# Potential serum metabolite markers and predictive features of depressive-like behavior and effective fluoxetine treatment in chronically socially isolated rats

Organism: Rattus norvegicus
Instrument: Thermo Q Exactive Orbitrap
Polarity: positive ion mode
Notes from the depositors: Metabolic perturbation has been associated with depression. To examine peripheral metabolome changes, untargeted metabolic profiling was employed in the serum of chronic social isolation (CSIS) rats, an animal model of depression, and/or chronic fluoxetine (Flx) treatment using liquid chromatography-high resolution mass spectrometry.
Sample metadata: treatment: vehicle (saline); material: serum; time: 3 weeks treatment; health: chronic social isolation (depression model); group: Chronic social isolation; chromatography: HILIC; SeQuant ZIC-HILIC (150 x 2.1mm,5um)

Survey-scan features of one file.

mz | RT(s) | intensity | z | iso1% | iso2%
395.1615 | 764 | 3.1e5 | - | - | -
160.0732 | 764 | 2.0e5 | - | - | -
271.0480 | 764 | 1.9e5 | - | - | -
141.0656 | 764 | 1.8e5 | - | - | -
520.3387 | 764 | 1.3e5 | - | - | -
181.0585 | 764 | 1.3e5 | - | - | -
153.0632 | 764 | 1.1e5 | - | - | -
130.0972 | 764 | 9.0e4 | - | - | -
288.1909 | 764 | 5.8e4 | - | - | -
155.0805 | 764 | 3.6e4 | - | - | -
173.1282 | 764 | 3.6e4 | - | - | -
158.1537 | 764 | 3.4e4 | - | - | -
180.1016 | 764 | 3.0e4 | - | - | -
111.0439 | 764 | 2.2e4 | - | - | -
162.0910 | 764 | 2.1e4 | - | - | -
225.1954 | 764 | 2.0e4 | - | - | -
286.1389 | 771 | 5.2e4 | - | - | -
191.0659 | 771 | 4.9e4 | - | - | -
288.0739 | 774 | 1.7e5 | - | - | -
401.1730 | 774 | 1.5e5 | - | - | -
270.0635 | 774 | 1.5e5 | - | - | -
145.9852 | 774 | 4.8e4 | - | - | -
310.0558 | 774 | 3.1e4 | - | - | -
181.0080 | 774 | 2.2e4 | - | - | -
119.0602 | 774 | 2.1e4 | - | - | -
329.3235 | 774 | 2.0e4 | - | - | -
84.0572 | 777 | 5.0e5 | - | - | -
74.0600 | 777 | 5.0e5 | - | - | -
266.1591 | 777 | 2.4e5 | - | - | -
270.0998 | 777 | 2.3e5 | - | - | -
175.0710 | 777 | 1.4e5 | - | - | -
89.0687 | 777 | 1.2e5 | - | - | -
110.0598 | 777 | 8.8e4 | - | - | -
834.8868 | 777 | 7.5e4 | 2 | 76 | -
81.0469 | 777 | 5.4e4 | - | - | -
143.0813 | 777 | 4.5e4 | - | - | -
380.2548 | 777 | 4.3e4 | - | - | -
268.1019 | 777 | 3.8e4 | - | - | -
320.1627 | 777 | 3.6e4 | - | - | -
371.3145 | 777 | 3.4e4 | - | - | -
651.2420 | 777 | 2.6e4 | - | - | -
138.0659 | 777 | 2.4e4 | - | - | -
170.1284 | 777 | 2.1e4 | - | - | -
244.0923 | 777 | 1.9e4 | - | - | -
216.0627 | 781 | 1.0e6 | - | - | -
403.2289 | 781 | 8.2e5 | 1 | 19 | -
305.1447 | 781 | 5.1e5 | - | - | -
238.0445 | 781 | 1.6e5 | - | - | -
250.0913 | 781 | 3.4e4 | - | - | -
259.0910 | 781 | 3.4e4 | - | - | -
168.0652 | 781 | 3.2e4 | - | - | -
83.0465 | 781 | 2.3e4 | - | - | -
140.0105 | 781 | 2.2e4 | - | - | -
235.0920 | 784 | 8.6e5 | 1 | 7 | -
298.1002 | 784 | 5.6e5 | - | - | -
320.0821 | 784 | 1.8e5 | - | - | -
342.0640 | 784 | 1.0e5 | - | - | -
327.1266 | 784 | 6.1e4 | - | - | -
279.0557 | 784 | 4.8e4 | - | - | -
425.2107 | 784 | 3.6e4 | - | - | -
215.1024 | 787 | 4.8e4 | - | - | -
240.1335 | 787 | 1.9e4 | - | - | -
138.1023 | 790 | 7.9e4 | - | - | -
347.2067 | 790 | 5.7e4 | - | - | -
133.0606 | 790 | 5.4e4 | - | - | -
105.0697 | 790 | 1.9e4 | - | - | -
295.0951 | 794 | 2.8e5 | - | - | -
76.0392 | 794 | 2.6e5 | - | - | -
243.0944 | 794 | 3.7e4 | - | - | -
153.1018 | 794 | 2.0e4 | - | - | -
759.5699 | 797 | 4.2e4 | - | - | -
277.2000 | 797 | 2.1e4 | - | - | -
75.0555 | 797 | 2.1e4 | - | - | -
174.0814 | 797 | 2.0e4 | - | - | -
134.0710 | 797 | 1.9e4 | - | - | -
144.9819 | 800 | 9.2e5 | - | - | -
277.0457 | 800 | 8.5e5 | - | - | -
130.1588 | 800 | 4.3e5 | - | - | -
224.1124 | 800 | 3.0e5 | - | - | -
169.0968 | 800 | 2.9e5 | 1 | 9 | -
152.0703 | 800 | 2.5e5 | 1 | 10 | -
126.0217 | 800 | 2.1e5 | - | - | -
206.1019 | 800 | 1.7e5 | - | - | -
180.9894 | 800 | 1.2e5 | - | - | -
141.9579 | 800 | 8.7e4 | - | - | -
226.0117 | 800 | 7.0e4 | - | - | -
134.0598 | 800 | 6.7e4 | - | - | -
186.9807 | 800 | 5.4e4 | - | - | -
354.9308 | 800 | 5.0e4 | - | - | -
338.1548 | 800 | 4.2e4 | - | - | -
188.0914 | 800 | 3.8e4 | - | - | -
195.9931 | 800 | 3.8e4 | - | - | -
376.3199 | 800 | 3.6e4 | - | - | -
128.9505 | 800 | 3.5e4 | - | - | -
198.0039 | 800 | 3.5e4 | - | - | -
236.0831 | 800 | 3.2e4 | - | - | -
228.0070 | 800 | 3.0e4 | - | - | -
196.1257 | 800 | 2.4e4 | - | - | -
196.0036 | 800 | 2.4e4 | - | - | -
155.9933 | 800 | 2.3e4 | - | - | -
147.9834 | 800 | 2.2e4 | - | - | -
165.9825 | 800 | 1.9e4 | - | - | -
115.0540 | 800 | 1.9e4 | - | - | -
141.1132 | 804 | 4.6e5 | - | - | -
288.1909 | 804 | 3.8e5 | 1 | 16 | -
299.0276 | 804 | 3.0e5 | - | - | -
83.0682 | 804 | 9.9e4 | - | - | -
157.0604 | 804 | 4.9e4 | - | - | -
174.1121 | 804 | 3.5e4 | - | - | -
151.0863 | 804 | 3.3e4 | - | - | -
183.0096 | 804 | 3.2e4 | - | - | -
109.0714 | 804 | 2.7e4 | - | - | -
254.1492 | 804 | 2.3e4 | - | - | -
128.0618 | 804 | 2.2e4 | - | - | -
170.1172 | 804 | 1.9e4 | - | - | -
238.1543 | 807 | 4.2e5 | - | - | -
246.0942 | 807 | 1.7e5 | - | - | -
698.3395 | 807 | 1.5e5 | 2 | 71 | -
243.1445 | 807 | 8.9e4 | - | - | -
262.1027 | 807 | 7.0e4 | - | - | -
302.1339 | 807 | 4.2e4 | - | - | -
232.1116 | 807 | 3.1e4 | - | - | -
165.0463 | 807 | 2.0e4 | - | - | -
582.2918 | 810 | 4.7e5 | 2 | 52 | -
227.1384 | 810 | 1.6e5 | - | - | -
668.3336 | 810 | 1.4e5 | 2 | 60 | -
266.1590 | 810 | 1.1e5 | - | - | -
141.1131 | 814 | 4.8e5 | - | - | -
83.0576 | 814 | 4.7e5 | - | - | -
144.1016 | 814 | 3.3e5 | - | - | -
810.5983 | 814 | 7.7e4 | - | - | -
88.0504 | 814 | 5.3e4 | - | - | -
163.0710 | 814 | 4.6e4 | - | - | -
251.1848 | 814 | 3.9e4 | - | - | -
189.0729 | 814 | 3.8e4 | - | - | -
195.0051 | 814 | 3.3e4 | - | - | -
787.6005 | 814 | 3.0e4 | - | - | -
180.0653 | 814 | 2.7e4 | - | - | -
150.0548 | 814 | 2.7e4 | - | - | -
238.0823 | 814 | 2.4e4 | - | - | -
106.0860 | 814 | 2.4e4 | - | - | -
122.0598 | 814 | 1.9e4 | - | - | -
523.3574 | 814 | 1.9e4 | - | - | -
105.0422 | 817 | 1.3e6 | - | - | -
84.0806 | 817 | 6.6e5 | - | - | -
60.0558 | 817 | 5.1e5 | - | - | -
74.0599 | 817 | 4.9e5 | - | - | -
60.0446 | 817 | 2.2e5 | - | - | -
758.5671 | 817 | 9.1e4 | - | - | -
238.0888 | 817 | 6.9e4 | - | - | -
70.3117 | 817 | 6.7e4 | - | - | -
309.1286 | 817 | 5.8e4 | - | - | -
643.8063 | 817 | 5.2e4 | - | - | -
393.2965 | 817 | 4.9e4 | - | - | -
267.1712 | 817 | 4.3e4 | - | - | -
474.2549 | 817 | 3.6e4 | - | - | -
100.0721 | 817 | 3.2e4 | - | - | -
406.3279 | 817 | 2.7e4 | - | - | -
103.9550 | 817 | 2.5e4 | - | - | -
89.0425 | 817 | 1.8e4 | - | - | -
270.9769 | 820 | 5.0e4 | - | - | -
81.0472 | 820 | 4.7e4 | - | - | -
80.9478 | 820 | 4.2e4 | - | - | -
521.3416 | 820 | 3.8e4 | - | - | -
72.0444 | 820 | 2.5e4 | - | - | -
137.0707 | 820 | 1.9e4 | - | - | -
777.3736 | 824 | 3.9e5 | 2 | 78 | -
135.0026 | 824 | 1.5e5 | - | - | -
278.0796 | 824 | 9.7e4 | - | - | -
181.9878 | 824 | 8.9e4 | - | - | -
274.1754 | 824 | 8.7e4 | - | - | -
782.5670 | 824 | 7.5e4 | - | - | -
786.5985 | 824 | 6.1e4 | - | - | -
107.9666 | 824 | 5.3e4 | - | - | -
250.1770 | 824 | 5.2e4 | - | - | -
760.5793 | 824 | 3.7e4 | - | - | -
391.2832 | 824 | 3.6e4 | - | - | -
216.9223 | 824 | 3.2e4 | - | - | -
294.2266 | 824 | 2.9e4 | - | - | -
219.0970 | 824 | 2.9e4 | - | - | -
228.2318 | 824 | 2.8e4 | - | - | -
305.1237 | 824 | 2.8e4 | - | - | -
243.9409 | 824 | 2.4e4 | - | - | -
223.1061 | 824 | 2.3e4 | - | - | -
256.1749 | 824 | 2.2e4 | - | - | -
130.0609 | 824 | 2.0e4 | - | - | -
182.0920 | 827 | 1.5e5 | - | - | -
124.0885 | 827 | 1.5e5 | - | - | -
151.0962 | 827 | 1.3e5 | - | - | -
89.0708 | 827 | 4.6e4 | - | - | -
109.0758 | 827 | 4.4e4 | - | - | -
236.1638 | 827 | 1.8e4 | - | - | -
245.1856 | 833 | 7.3e5 | - | - | -
83.0523 | 833 | 1.1e5 | - | - | -
83.0439 | 833 | 4.0e4 | - | - | -
73.0840 | 833 | 3.3e4 | - | - | -
124.9993 | 837 | 1.0e6 | - | - | -
259.1069 | 837 | 8.6e5 | - | - | -
84.0572 | 837 | 7.5e5 | - | - | -
665.7440 | 837 | 7.4e5 | 2 | 54 | -
64.5263 | 837 | 6.9e5 | - | - | -
553.1670 | 837 | 4.6e5 | - | - | -
166.0260 | 837 | 3.7e5 | - | - | -
408.6424 | 837 | 3.4e5 | 2 | 28 | -
140.0104 | 837 | 3.1e5 | - | - | -
98.9840 | 837 | 2.8e5 | - | - | -
358.0340 | 837 | 2.2e5 | - | - | -
280.0786 | 837 | 1.9e5 | - | - | -
60.0809 | 837 | 1.1e5 | - | - | -
699.7374 | 837 | 9.6e4 | - | - | -
64.7771 | 837 | 7.3e4 | - | - | -
141.1019 | 837 | 7.2e4 | - | - | -
522.3548 | 837 | 6.7e4 | - | - | -
285.0684 | 837 | 5.1e4 | - | - | -
226.1643 | 837 | 5.0e4 | - | - | -
238.0269 | 837 | 4.6e4 | - | - | -
380.0154 | 837 | 4.3e4 | - | - | -
146.1172 | 837 | 3.4e4 | - | - | -
77.0911 | 837 | 3.1e4 | - | - | -
71.0685 | 837 | 1.9e4 | - | - | -
221.0179 | 840 | 8.2e5 | 1 | 7 | -
83.0580 | 840 | 6.3e5 | - | - | -
84.0805 | 840 | 6.0e5 | - | - | -
258.1279 | 840 | 4.6e5 | - | - | -
258.0874 | 840 | 4.5e5 | - | - | -
605.1807 | 840 | 4.3e5 | 1 | 19 | -
537.6951 | 840 | 3.3e5 | - | - | -
67.0417 | 840 | 2.6e5 | - | - | -
571.1867 | 840 | 1.8e5 | - | - | -
317.1576 | 840 | 1.5e5 | - | - | -
284.1057 | 840 | 1.4e5 | - | - | -
443.5871 | 840 | 1.0e5 | - | - | -
213.1595 | 840 | 9.9e4 | - | - | -
70.0216 | 840 | 8.2e4 | - | - | -
281.0878 | 840 | 6.0e4 | - | - | -
443.6042 | 840 | 5.6e4 | - | - | -
811.6012 | 840 | 4.8e4 | - | - | -
149.0707 | 840 | 3.2e4 | - | - | -
71.0709 | 840 | 3.1e4 | - | - | -
85.0395 | 840 | 2.8e4 | - | - | -
145.0493 | 840 | 2.7e4 | - | - | -
177.0463 | 840 | 2.6e4 | - | - | -
139.1227 | 840 | 2.5e4 | - | - | -
348.0783 | 843 | 3.4e5 | 1 | 16 | -
102.0660 | 843 | 3.0e5 | - | - | -
280.1071 | 843 | 1.1e5 | - | - | -
442.6362 | 843 | 1.0e5 | - | - | -
328.3200 | 843 | 8.4e4 | - | - | -
83.0695 | 843 | 8.0e4 | - | - | -
392.1045 | 843 | 6.2e4 | - | - | -
156.1380 | 843 | 4.3e4 | - | - | -
167.9982 | 843 | 2.6e4 | - | - | -
137.9981 | 843 | 2.5e4 | - | - | -
130.1587 | 847 | 4.2e5 | - | - | -
104.0704 | 847 | 3.4e5 | - | - | -
231.1697 | 847 | 3.4e5 | - | - | -
224.0112 | 847 | 2.9e5 | - | - | -
196.0164 | 847 | 1.3e5 | - | - | -
173.1282 | 847 | 4.7e4 | - | - | -
713.8412 | 847 | 4.3e4 | - | - | -
74.0963 | 850 | 1.3e6 | - | - | -
84.0806 | 850 | 7.6e5 | - | - | -
70.0651 | 850 | 1.8e5 | - | - | -
365.0687 | 850 | 4.9e4 | - | - | -
144.0805 | 850 | 4.3e4 | - | - | -
99.0551 | 850 | 3.8e4 | - | - | -
92.1100 | 850 | 3.4e4 | - | - | -
147.9833 | 850 | 2.8e4 | - | - | -
113.9633 | 850 | 2.7e4 | - | - | -
212.0947 | 850 | 2.7e4 | - | - | -
196.0035 | 850 | 2.4e4 | - | - | -
75.0553 | 850 | 2.2e4 | - | - | -
546.3514 | 853 | 3.3e4 | - | - | -
239.0689 | 857 | 1.7e5 | - | - | -
115.0864 | 857 | 7.7e4 | - | - | -
229.1654 | 857 | 7.0e4 | - | - | -
254.1493 | 857 | 5.7e4 | - | - | -
161.1281 | 857 | 5.7e4 | - | - | -
226.1543 | 857 | 3.0e4 | - | - | -
806.5647 | 857 | 2.5e4 | - | - | -
239.1383 | 857 | 2.3e4 | - | - | -
112.0391 | 857 | 2.1e4 | - | - | -
113.0537 | 857 | 2.0e4 | - | - | -
300.2009 | 857 | 1.8e4 | - | - | -
225.1956 | 857 | 1.8e4 | - | - | -
80.9478 | 860 | 4.4e4 | - | - | -
351.1575 | 860 | 2.5e4 | - | - | -
150.0910 | 860 | 2.0e4 | - | - | -
87.0996 | 863 | 3.0e4 | - | - | -
229.1290 | 866 | 7.6e5 | 1 | 9 | -
296.1266 | 866 | 2.4e5 | - | - | -
251.1108 | 866 | 9.0e4 | - | - | -
273.0926 | 866 | 4.3e4 | - | - | -
72.0807 | 870 | 5.1e5 | - | - | -
133.1333 | 870 | 2.1e5 | - | - | -
187.1437 | 870 | 7.3e4 | - | - | -
318.1651 | 870 | 5.3e4 | - | - | -
118.0904 | 870 | 2.0e4 | - | - | -
121.0839 | 870 | 2.0e4 | - | - | -
245.1853 | 873 | 4.0e5 | - | - | -
104.0704 | 873 | 3.1e5 | - | - | -
70.0651 | 873 | 2.0e5 | - | - | -
124.0886 | 873 | 1.6e5 | - | - | -
135.0026 | 873 | 1.3e5 | - | - | -
150.0580 | 873 | 9.9e4 | - | - | -
158.9637 | 873 | 6.3e4 | - | - | -
107.9666 | 873 | 5.1e4 | - | - | -
160.0754 | 873 | 3.6e4 | - | - | -
154.0495 | 873 | 3.6e4 | - | - | -
209.9456 | 873 | 3.5e4 | - | - | -
178.0858 | 873 | 3.5e4 | - | - | -
270.9769 | 873 | 3.5e4 | - | - | -
200.9961 | 873 | 2.5e4 | - | - | -
128.9505 | 876 | 2.8e4 | - | - | -
238.0824 | 876 | 2.2e4 | - | - | -
162.0758 | 880 | 2.0e5 | - | - | -
202.0683 | 880 | 6.4e4 | - | - | -
203.1394 | 880 | 4.9e4 | - | - | -
201.9905 | 880 | 3.8e4 | - | - | -
100.0721 | 880 | 2.6e4 | - | - | -
180.0862 | 883 | 3.7e5 | - | - | -
225.1316 | 883 | 1.5e5 | - | - | -
172.1077 | 883 | 1.1e5 | - | - | -
204.1470 | 883 | 9.9e4 | - | - | -
144.0652 | 883 | 9.0e4 | - | - | -
126.0547 | 883 | 8.1e4 | - | - | -
238.0887 | 883 | 7.0e4 | - | - | -
142.1166 | 883 | 3.1e4 | - | - | -
151.0300 | 883 | 2.7e4 | - | - | -
130.0609 | 883 | 2.3e4 | - | - | -
205.0411 | 883 | 2.2e4 | - | - | -
162.0580 | 883 | 2.0e4 | - | - | -
103.0945 | 883 | 1.9e4 | - | - | -
220.1051 | 886 | 9.0e5 | - | - | -
154.1335 | 886 | 5.4e5 | - | - | -
221.1102 | 886 | 5.1e5 | - | - | -
255.1332 | 886 | 1.8e5 | 1 | 14 | -
393.2964 | 886 | 5.9e4 | 1 | 30 | -
212.1389 | 886 | 4.7e4 | - | - | -
174.1121 | 886 | 2.8e4 | - | - | -
299.1820 | 886 | 2.7e4 | - | - | -
186.1120 | 886 | 1.9e4 | - | - | -
260.1598 | 890 | 4.4e5 | 1 | 12 | -
266.1856 | 890 | 6.5e4 | - | - | -
282.1416 | 890 | 3.2e4 | - | - | -
268.1741 | 890 | 2.3e4 | - | - | -
82.0651 | 890 | 2.1e4 | - | - | -
203.1405 | 893 | 5.3e4 | - | - | -
203.1581 | 893 | 4.1e4 | - | - | -
62.0431 | 893 | 2.5e4 | - | - | -
125.9858 | 893 | 2.1e4 | - | - | -
158.1284 | 896 | 7.0e4 | - | - | -
404.1739 | 900 | 7.5e4 | - | - | -
83.0403 | 900 | 4.7e4 | - | - | -
95.0437 | 900 | 3.4e4 | - | - | -
88.0755 | 903 | 8.7e5 | - | - | -
130.1588 | 903 | 4.7e5 | - | - | -
60.0558 | 903 | 4.3e5 | - | - | -
94.0449 | 903 | 1.6e5 | - | - | -
217.1541 | 903 | 6.8e4 | - | - | -
239.0966 | 903 | 4.3e4 | - | - | -
413.2649 | 903 | 4.2e4 | - | - | -
124.0237 | 903 | 4.1e4 | - | - | -
134.0710 | 903 | 2.7e4 | - | - | -
248.9826 | 903 | 2.7e4 | - | - | -
238.0814 | 903 | 2.4e4 | - | - | -
201.1019 | 903 | 2.3e4 | - | - | -
112.0867 | 903 | 2.3e4 | - | - | -
151.0411 | 903 | 2.0e4 | - | - | -
178.0706 | 903 | 2.0e4 | - | - | -
177.9957 | 903 | 1.9e4 | - | - | -
112.0057 | 903 | 1.9e4 | - | - | -
191.1538 | 903 | 1.9e4 | - | - | -
61.0398 | 906 | 1.3e6 | - | - | -
165.0506 | 906 | 9.6e5 | 1 | 12 | 16
197.1029 | 906 | 9.3e5 | - | - | -
123.0401 | 906 | 6.4e5 | 1 | 4 | 13
152.0357 | 906 | 3.5e5 | 1 | 11 | 6
219.0847 | 906 | 2.8e5 | - | - | -
211.1185 | 906 | 2.3e5 | - | - | -
206.1141 | 906 | 1.5e5 | - | - | -
110.0081 | 906 | 1.1e5 | - | - | -
110.0711 | 906 | 1.0e5 | - | - | -
246.1441 | 906 | 7.2e4 | - | - | -
180.0765 | 906 | 6.4e4 | - | - | -
124.0410 | 906 | 6.3e4 | - | - | -
141.0505 | 906 | 5.5e4 | - | - | -
189.0729 | 906 | 5.4e4 | - | - | -
114.5582 | 906 | 4.9e4 | - | - | -
178.9903 | 906 | 3.7e4 | - | - | -
271.1030 | 906 | 3.5e4 | - | - | -
265.0147 | 906 | 2.8e4 | - | - | -
240.1006 | 906 | 2.5e4 | - | - | -
80.0367 | 906 | 2.3e4 | - | - | -
164.0665 | 909 | 4.0e5 | 1 | 5 | 15
180.0862 | 909 | 1.6e5 | - | - | -
276.1546 | 909 | 1.3e5 | - | - | -
169.0454 | 909 | 5.9e4 | - | - | -
228.0963 | 909 | 4.4e4 | - | - | -
83.0710 | 909 | 4.3e4 | - | - | -
